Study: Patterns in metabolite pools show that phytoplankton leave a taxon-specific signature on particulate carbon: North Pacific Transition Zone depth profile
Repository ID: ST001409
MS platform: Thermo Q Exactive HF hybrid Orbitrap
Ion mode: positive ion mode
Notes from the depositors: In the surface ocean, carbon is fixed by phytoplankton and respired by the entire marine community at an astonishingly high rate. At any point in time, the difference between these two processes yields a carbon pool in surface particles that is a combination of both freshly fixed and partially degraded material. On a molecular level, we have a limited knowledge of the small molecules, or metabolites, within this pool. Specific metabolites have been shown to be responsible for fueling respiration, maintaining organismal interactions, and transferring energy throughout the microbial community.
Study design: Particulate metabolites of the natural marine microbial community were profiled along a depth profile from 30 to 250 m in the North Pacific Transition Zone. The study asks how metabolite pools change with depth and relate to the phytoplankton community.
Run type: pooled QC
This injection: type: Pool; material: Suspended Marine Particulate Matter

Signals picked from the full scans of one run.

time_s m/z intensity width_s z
1284 184.057 3.8e4 112 -
1286 132.965 2.1e5 254 -
1286 115.060 3.3e4 14 -
1287 200.042 2.3e5 328 -
1288 144.052 4.4e4 48 -
1288 232.119 3.3e4 35 -
1289 181.052 3.5e4 40 -
1291 163.033 8.5e4 266 -
1291 64.016 2.3e5 28 -
1291 181.048 5.0e4 328 -
1292 397.971 5.1e4 88 -
1292 316.000 4.3e4 104 -
1293 211.097 3.4e4 71 -
1295 143.055 6.6e4 273 -
1300 152.039 5.7e4 358 -
1301 115.059 4.1e4 26 -
1302 223.097 3.5e4 237 -
1303 115.095 4.2e4 39 -
1303 167.107 3.4e4 26 -
1303 712.879 3.2e4 77 -
1304 183.035 3.0e4 14 -
1305 140.067 1.1e5 333 -
1305 186.961 4.4e4 133 -
1305 202.040 3.6e4 73 -
1308 132.138 9.0e4 435 -
1311 227.477 3.0e4 5 -
1312 137.984 3.6e4 122 -
1312 122.060 3.8e4 39 -
1313 104.082 6.5e4 15 -
1313 438.998 5.8e4 196 -
1314 221.897 6.6e4 249 -
1314 95.050 6.0e4 48 -
1314 115.060 4.1e4 20 -
1315 178.986 4.0e4 8 -
1319 84.012 2.4e5 7 -
